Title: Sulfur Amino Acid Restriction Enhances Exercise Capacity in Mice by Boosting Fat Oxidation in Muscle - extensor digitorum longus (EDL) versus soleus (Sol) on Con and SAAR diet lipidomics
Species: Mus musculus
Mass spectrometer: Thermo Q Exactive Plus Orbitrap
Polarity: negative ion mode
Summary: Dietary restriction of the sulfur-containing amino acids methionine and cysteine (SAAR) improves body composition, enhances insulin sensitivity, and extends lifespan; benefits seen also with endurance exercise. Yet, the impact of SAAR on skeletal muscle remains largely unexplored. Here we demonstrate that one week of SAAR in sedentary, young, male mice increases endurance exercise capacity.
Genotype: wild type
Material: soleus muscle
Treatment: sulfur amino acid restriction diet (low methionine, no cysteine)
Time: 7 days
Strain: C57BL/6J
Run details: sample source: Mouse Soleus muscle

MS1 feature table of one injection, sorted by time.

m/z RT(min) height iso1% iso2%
355.204 7.75 4.6e5 - -
357.301 7.75 2.4e5 - -
319.219 7.75 2.2e5 - -
478.053 7.75 2.1e5 - -
701.391 7.75 2.0e5 - -
479.338 7.75 1.9e5 - -
435.275 7.75 1.7e5 - -
292.200 7.75 1.3e5 - -
222.158 7.75 1.3e5 - -
365.270 7.77 1.1e6 31 -
500.359 7.77 5.6e5 32 -
649.411 7.77 4.2e5 - -
511.364 7.77 4.2e5 - -
595.312 7.77 3.1e5 - -
513.380 7.77 2.6e5 - -
492.033 7.77 2.2e5 - -
322.239 7.77 2.1e5 - -
587.265 7.77 1.7e5 - -
476.038 7.77 1.7e5 - -
485.385 7.77 1.7e5 - -
597.401 7.77 1.6e5 - -
480.051 7.77 1.6e5 - -
234.976 7.77 1.5e5 - -
413.195 7.77 1.4e5 - -
425.218 7.77 1.4e5 - -
465.285 7.77 1.3e5 - -
337.206 7.80 1.1e6 17 -
478.016 7.80 8.8e5 26 -
371.281 7.80 6.7e5 23 -
649.351 7.80 5.5e5 42 -
371.140 7.80 4.0e5 - -
499.365 7.80 3.8e5 - -
350.233 7.80 2.8e5 - -
631.402 7.80 2.5e5 54 -
398.159 7.80 2.3e5 - -
409.169 7.80 2.3e5 - -
239.067 7.80 2.3e5 - -
645.380 7.80 1.9e5 - -
567.391 7.80 1.9e5 - -
219.892 7.80 1.7e5 - -
335.132 7.80 1.5e5 - -
543.391 7.80 1.4e5 - -
494.030 7.80 1.3e5 - -
736.516 7.82 1.1e6 42 -
627.370 7.82 9.9e5 44 15
611.433 7.82 6.8e5 41 15
233.266 7.82 5.2e5 - -
379.285 7.82 5.0e5 - -
294.179 7.82 4.4e5 - -
481.354 7.82 4.2e5 - -
567.296 7.82 2.5e5 - -
633.415 7.82 2.2e5 - -
471.370 7.82 2.2e5 - -
221.889 7.82 2.1e5 - -
581.406 7.82 2.0e5 - -
477.187 7.82 2.0e5 - -
681.378 7.82 1.8e5 - -
542.161 7.82 1.7e5 - -
498.352 7.82 1.5e5 - -
474.307 7.82 1.3e5 - -
285.244 7.84 7.3e5 21 -
469.354 7.84 6.8e5 33 -
422.327 7.84 6.7e5 26 -
303.197 7.84 6.4e5 - -
506.049 7.84 6.3e5 - -
508.045 7.84 5.7e5 26 34
313.354 7.84 5.1e5 - -
438.359 7.84 4.0e5 - -
564.352 7.84 4.0e5 - -
371.317 7.84 3.9e5 - -
306.216 7.84 3.6e5 - -
659.396 7.84 2.6e5 63 -
555.390 7.84 2.5e5 - -
443.338 7.84 2.4e5 - -
437.327 7.84 2.4e5 - -
378.338 7.84 2.4e5 - -
527.396 7.84 2.3e5 - -
372.218 7.84 2.1e5 - -
361.238 7.84 2.1e5 - -
537.379 7.84 1.9e5 - -
553.375 7.84 1.8e5 - -
595.422 7.84 1.6e5 - -
506.349 7.87 6.7e5 32 -
427.210 7.87 5.1e5 23 -
569.406 7.87 2.0e5 - -
768.543 7.87 1.9e5 - -
489.278 7.87 1.5e5 - -
344.223 7.87 1.4e5 - -
529.375 7.87 1.3e5 - -
493.354 7.87 1.3e5 - -
530.349 7.89 1.0e6 38 18
399.312 7.89 9.6e5 26 -
552.331 7.89 7.8e5 42 -
381.231 7.89 6.2e5 26 -
557.320 7.89 2.6e5 - -
255.175 7.89 1.8e5 - -
357.171 7.89 1.8e5 - -
389.182 7.89 1.5e5 - -
269.351 7.89 1.4e5 - -
391.249 7.89 1.3e5 - -
387.254 7.89 1.3e5 - -
425.258 7.91 5.1e5 - -
329.161 7.91 3.6e5 - -
421.204 7.91 2.8e5 - -
469.284 7.91 2.8e5 - -
543.317 7.91 2.6e5 - -
267.233 7.91 2.4e5 - -
430.353 7.91 2.4e5 - -
514.338 7.91 1.4e5 - -
551.396 7.91 1.3e5 - -
349.238 7.93 7.2e5 19 -
329.212 7.93 4.7e5 29 -
553.280 7.93 2.7e5 - -
457.354 7.93 2.0e5 - -
443.244 7.93 1.5e5 - -
269.072 7.93 1.4e5 - -
555.322 7.96 1.0e6 39 -
291.160 7.96 9.0e5 17 -
261.150 7.96 3.7e5 - -
383.317 7.96 2.9e5 - -
403.262 7.96 2.5e5 - -
236.988 7.96 2.4e5 - -
558.293 7.96 1.9e5 - -
607.423 7.96 1.6e5 - -
274.134 7.96 1.5e5 - -
449.290 7.96 1.5e5 - -
238.985 7.96 1.4e5 - -
301.239 7.96 1.4e5 - -
531.273 7.98 2.8e5 - -
393.265 7.98 2.1e5 - -
703.407 8.00 5.5e5 39 -
451.343 8.00 5.4e5 31 -
483.369 8.00 5.4e5 29 -
476.338 8.00 3.3e5 28 -
495.369 8.00 2.8e5 39 -
581.297 8.00 2.7e5 - -
584.272 8.00 2.5e5 - -
373.045 8.00 1.9e5 - -
431.293 8.00 1.8e5 - -
554.302 8.00 1.8e5 - -
749.412 8.00 1.6e5 - -
375.254 8.00 1.4e5 - -
540.331 8.00 1.4e5 - -
414.359 8.03 1.1e6 26 -
293.212 8.03 1.0e6 21 -
540.351 8.03 7.9e5 31 -
354.338 8.03 5.1e5 25 -
857.685 8.03 2.6e5 - -
552.310 8.03 2.0e5 - -
708.350 8.03 2.0e5 - -
475.284 8.03 1.4e5 - -
763.427 8.03 1.3e5 - -
202.109 8.03 1.3e5 - -
343.170 8.05 7.8e5 24 -
329.249 8.05 6.9e5 19 -
532.365 8.05 4.3e5 43 -
597.438 8.05 1.8e5 - -
341.213 8.07 1.0e6 25 -
281.132 8.07 7.6e5 19 30
379.248 8.07 7.0e5 26 -
399.216 8.07 4.1e5 - -
417.211 8.07 2.9e5 - -
255.139 8.07 2.1e5 - -
357.149 8.07 1.7e5 - -
386.263 8.07 1.4e5 - -
631.290 8.07 1.4e5 - -
437.255 8.07 1.4e5 - -
622.356 8.07 1.3e5 - -
327.161 8.10 5.1e5 23 -
359.187 8.10 3.2e5 - -
508.365 8.10 1.8e5 - -
269.354 8.10 1.4e5 - -
381.301 8.12 1.0e6 23 -
525.380 8.12 5.5e5 30 -
476.278 8.12 4.7e5 40 -
305.249 8.12 4.2e5 - -
279.197 8.12 3.8e5 - -
689.427 8.12 3.6e5 43 -
694.394 8.12 2.8e5 - -
504.309 8.12 2.5e5 - -
779.563 8.12 2.3e5 - -
281.191 8.12 2.2e5 - -
920.698 8.12 2.1e5 - -
992.535 8.12 2.0e5 - -
507.369 8.12 1.5e5 - -
603.368 8.14 9.4e5 - -
500.278 8.14 8.1e5 26 -
497.319 8.14 7.9e5 27 27
983.712 8.14 3.7e5 54 -
447.326 8.14 2.7e5 - -
660.350 8.14 2.5e5 - -
461.342 8.14 2.5e5 - -
507.348 8.14 2.1e5 - -
521.743 8.14 2.0e5 - -
488.323 8.14 1.9e5 - -
606.281 8.14 1.8e5 - -
654.341 8.14 1.5e5 - -
505.315 8.14 1.4e5 - -
361.203 8.14 1.3e5 - -
465.358 8.17 2.3e5 - -
